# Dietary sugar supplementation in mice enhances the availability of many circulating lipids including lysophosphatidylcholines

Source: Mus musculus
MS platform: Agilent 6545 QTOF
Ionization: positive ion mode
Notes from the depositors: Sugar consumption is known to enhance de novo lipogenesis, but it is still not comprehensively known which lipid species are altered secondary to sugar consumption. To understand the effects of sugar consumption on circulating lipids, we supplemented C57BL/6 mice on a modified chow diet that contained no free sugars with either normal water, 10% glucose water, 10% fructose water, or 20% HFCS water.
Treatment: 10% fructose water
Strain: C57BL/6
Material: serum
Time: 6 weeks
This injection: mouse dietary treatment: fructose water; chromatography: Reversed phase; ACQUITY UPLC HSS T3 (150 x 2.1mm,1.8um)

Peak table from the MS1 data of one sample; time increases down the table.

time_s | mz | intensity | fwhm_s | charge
485 | 337.3 | 4.1e2 | 7 | -
485 | 354.3 | 1.7e3 | 7 | 1
485 | 336.3 | 1.1e3 | 8 | -
485 | 442.4 | 6.4e2 | 5 | -
486 | 748.8 | 8.4e2 | 15 | -
487 | 563.6 | 6.5e2 | 63 | -
487 | 398.4 | 4.3e2 | 4 | -
488 | 540.4 | 9.7e2 | 6 | 1
488 | 257.3 | 4.0e2 | 16 | -
489 | 452.4 | 7.9e2 | 18 | -
490 | 412.9 | 4.4e2 | 56 | -
491 | 660.7 | 3.9e2 | 14 | -
493 | 640.4 | 3.5e2 | 6 | -
493 | 626.4 | 6.6e2 | 6 | -
494 | 298.3 | 5.8e2 | 16 | -
495 | 214.9 | 3.7e2 | 14 | -
496 | 370.4 | 3.5e2 | 14 | -
497 | 434.8 | 4.4e2 | 21 | -
497 | 572.4 | 3.7e2 | 5 | -
497 | 496.4 | 8.4e2 | 7 | 1
498 | 733.5 | 4.3e2 | 5 | -
498 | 408.4 | 3.4e2 | 14 | -
498 | 660.8 | 3.3e2 | 8 | -
498 | 257.3 | 4.6e2 | 4 | -
499 | 270.3 | 1.2e3 | 7 | -
500 | 484.4 | 3.4e2 | 2 | -
501 | 214.9 | 3.4e2 | 4 | -
502 | 1012.7 | 3.5e2 | 13 | -
502 | 711.5 | 7.0e2 | 7 | -
502 | 892.5 | 3.6e2 | 17 | -
503 | 712.0 | 3.7e2 | 5 | -
503 | 748.8 | 7.4e2 | 5 | -
505 | 528.4 | 3.7e2 | 21 | -
506 | 616.5 | 3.4e2 | 9 | -
506 | 452.4 | 8.5e2 | 6 | -
507 | 429.3 | 4.9e2 | 5 | -
507 | 572.4 | 3.8e2 | 10 | -
507 | 689.5 | 7.3e2 | 7 | 1
508 | 690.0 | 4.7e2 | 7 | -
508 | 257.3 | 4.3e2 | 17 | -
508 | 660.8 | 3.4e2 | 6 | -
511 | 667.5 | 8.6e2 | 6 | -
512 | 668.0 | 7.1e2 | 8 | -
513 | 466.3 | 4.4e2 | 4 | -
516 | 408.4 | 4.9e2 | 4 | -
517 | 645.5 | 1.0e3 | 6 | -
517 | 1012.7 | 3.2e2 | 8 | -
518 | 646.0 | 6.7e2 | 6 | -
520 | 660.8 | 4.1e2 | 19 | -
522 | 624.0 | 6.6e2 | 6 | -
522 | 412.9 | 4.3e2 | 37 | -
524 | 623.5 | 9.1e2 | 7 | 1
524 | 398.4 | 5.6e2 | 18 | -
524 | 632.8 | 3.3e2 | 3 | -
526 | 283.3 | 1.9e3 | 71 | -
527 | 601.4 | 1.0e3 | 6 | 1
527 | 672.4 | 3.9e2 | 5 | -
527 | 776.5 | 3.3e2 | 6 | -
528 | 610.8 | 3.2e2 | 10 | -
528 | 601.9 | 7.1e2 | 5 | -
528 | 257.3 | 4.5e2 | 19 | -
529 | 326.3 | 1.4e3 | 6 | 1
530 | 716.4 | 4.2e2 | 53 | -
531 | 616.5 | 4.3e2 | 11 | -
532 | 579.9 | 6.7e2 | 8 | -
533 | 1122.7 | 3.3e2 | 8 | -
533 | 579.4 | 9.9e2 | 7 | -
534 | 410.4 | 3.6e2 | 3 | -
534 | 858.7 | 3.2e2 | 3 | -
535 | 408.3 | 1.2e3 | 6 | -
535 | 370.4 | 3.8e2 | 8 | -
535 | 473.4 | 1.8e3 | 7 | 1
535 | 193.2 | 3.8e2 | 3 | -
535 | 672.4 | 3.4e2 | 7 | -
536 | 228.2 | 1.1e3 | 5 | -
536 | 211.2 | 3.6e2 | 3 | -
536 | 484.4 | 3.5e2 | 9 | -
537 | 458.4 | 7.9e2 | 7 | -
537 | 487.4 | 5.9e2 | 6 | -
537 | 434.8 | 4.0e2 | 26 | -
537 | 424.3 | 3.8e2 | 4 | -
537 | 892.5 | 3.5e2 | 22 | -
538 | 848.5 | 4.0e2 | 90 | -
538 | 1166.7 | 3.3e2 | 9 | -
538 | 557.4 | 9.7e2 | 7 | -
538 | 557.9 | 6.1e2 | 6 | -
540 | 618.3 | 4.3e2 | 2 | -
540 | 1188.7 | 3.5e2 | 16 | -
540 | 642.5 | 3.4e2 | 5 | -
541 | 597.4 | 9.4e2 | 5 | 1
541 | 748.8 | 7.8e2 | 27 | -
541 | 610.8 | 3.5e2 | 10 | -
541 | 219.2 | 5.2e2 | 7 | -
541 | 632.8 | 3.4e2 | 10 | -
542 | 1012.7 | 3.6e2 | 14 | -
542 | 528.4 | 3.2e2 | 6 | -
542 | 660.8 | 4.1e2 | 16 | -
543 | 535.9 | 6.0e2 | 6 | -
543 | 575.4 | 3.5e2 | 7 | -
543 | 535.4 | 8.2e2 | 7 | -
545 | 529.4 | 5.8e2 | 7 | 1
545 | 574.4 | 8.1e2 | 5 | -
545 | 748.8 | 6.2e2 | 6 | -
546 | 726.8 | 4.0e2 | 6 | -
548 | 513.4 | 7.0e2 | 6 | -
549 | 660.7 | 3.9e2 | 8 | -
549 | 1122.7 | 3.2e2 | 11 | -
550 | 598.5 | 5.1e2 | 5 | -
550 | 513.9 | 4.8e2 | 8 | -
551 | 1008.7 | 3.5e2 | 4 | -
554 | 726.8 | 4.1e2 | 15 | -
554 | 660.8 | 3.8e2 | 7 | -
554 | 716.4 | 3.6e2 | 5 | -
555 | 748.8 | 6.8e2 | 4 | -
556 | 491.4 | 5.3e2 | 6 | -
557 | 964.7 | 3.7e2 | 4 | -
557 | 678.5 | 6.7e2 | 15 | -
558 | 554.5 | 4.9e2 | 6 | -
559 | 572.4 | 3.3e2 | 18 | -
559 | 748.8 | 6.4e2 | 6 | -
559 | 1166.7 | 3.7e2 | 29 | -
559 | 431.2 | 3.5e2 | 3 | -
560 | 528.4 | 3.6e2 | 12 | -
560 | 792.8 | 6.3e2 | 17 | -
561 | 1122.7 | 4.0e2 | 8 | -
562 | 283.3 | 2.0e3 | 21 | -
562 | 469.4 | 4.0e2 | 6 | -
563 | 660.8 | 4.5e2 | 18 | -
565 | 748.8 | 5.4e2 | 5 | -
565 | 430.4 | 1.2e3 | 5 | -
567 | 214.9 | 4.7e2 | 14 | -
568 | 408.3 | 1.9e3 | 6 | -
568 | 430.4 | 1.4e3 | 4 | 1
568 | 228.2 | 1.1e3 | 7 | -
568 | 487.4 | 8.9e2 | 9 | -
568 | 211.2 | 4.1e2 | 6 | -
568 | 703.5 | 3.4e2 | 6 | -
568 | 748.8 | 6.4e2 | 2 | -
568 | 226.2 | 3.7e2 | 5 | -
568 | 236.9 | 3.3e2 | 6 | -
569 | 250.2 | 5.6e2 | 8 | -
569 | 193.2 | 4.6e2 | 4 | -
569 | 409.3 | 3.8e2 | 4 | -
569 | 716.4 | 3.7e2 | 19 | -
570 | 198.2 | 5.5e2 | 3 | -
570 | 221.2 | 4.5e2 | 7 | -
570 | 510.4 | 4.5e2 | 5 | -
570 | 760.5 | 4.1e2 | 91 | -
570 | 488.5 | 3.5e2 | 4 | -
570 | 540.3 | 8.2e2 | 8 | -
570 | 424.3 | 6.5e2 | 7 | -
570 | 453.2 | 6.1e2 | 7 | -
570 | 876.7 | 5.3e2 | 6 | -
570 | 1012.7 | 3.8e2 | 9 | -
570 | 554.3 | 4.9e2 | 6 | -
571 | 430.4 | 5.8e2 | 2 | -
571 | 334.3 | 4.1e2 | 5 | -
572 | 748.8 | 5.6e2 | 4 | -
573 | 214.9 | 4.1e2 | 3 | -
573 | 610.8 | 3.9e2 | 8 | -
573 | 660.5 | 3.9e2 | 7 | -
573 | 738.5 | 4.9e2 | 4 | -
574 | 724.4 | 8.7e2 | 6 | 1
574 | 725.5 | 4.6e2 | 5 | -
574 | 1144.7 | 3.8e2 | 16 | -
574 | 528.4 | 3.2e2 | 3 | -
576 | 832.6 | 6.0e2 | 8 | -
580 | 681.5 | 3.8e2 | 4 | -
582 | 214.9 | 3.3e2 | 9 | -
583 | 453.3 | 4.2e2 | 8 | -
583 | 423.3 | 3.5e2 | 3 | -
584 | 554.3 | 3.3e2 | 5 | -
585 | 788.6 | 4.8e2 | 6 | -
585 | 836.8 | 4.6e2 | 141 | -
585 | 448.4 | 3.9e2 | 6 | -
585 | 681.4 | 3.5e2 | 6 | -
586 | 540.3 | 5.8e2 | 6 | -
587 | 748.8 | 7.1e2 | 12 | -
587 | 704.5 | 3.6e2 | 16 | -
588 | 738.4 | 1.6e3 | 6 | 1
588 | 659.3 | 8.5e2 | 6 | 1
588 | 456.8 | 3.3e2 | 16 | -
589 | 637.3 | 7.2e2 | 5 | -
590 | 214.9 | 3.5e2 | 3 | -
590 | 632.8 | 3.3e2 | 9 | -
592 | 744.6 | 6.1e2 | 7 | -
592 | 703.5 | 3.9e2 | 7 | -
592 | 704.0 | 3.3e2 | 7 | -
593 | 748.8 | 6.5e2 | 4 | -
593 | 792.8 | 6.0e2 | 6 | -
593 | 528.4 | 4.3e2 | 16 | -
593 | 924.8 | 3.7e2 | 27 | -
593 | 740.4 | 3.5e2 | 3 | -
595 | 892.5 | 3.9e2 | 29 | -
596 | 792.8 | 6.9e2 | 7 | -
596 | 632.8 | 3.3e2 | 3 | -
597 | 484.4 | 3.5e2 | 11 | -
598 | 700.5 | 4.4e2 | 3 | -
600 | 836.7 | 4.2e2 | 4 | -
600 | 748.8 | 5.9e2 | 6 | -
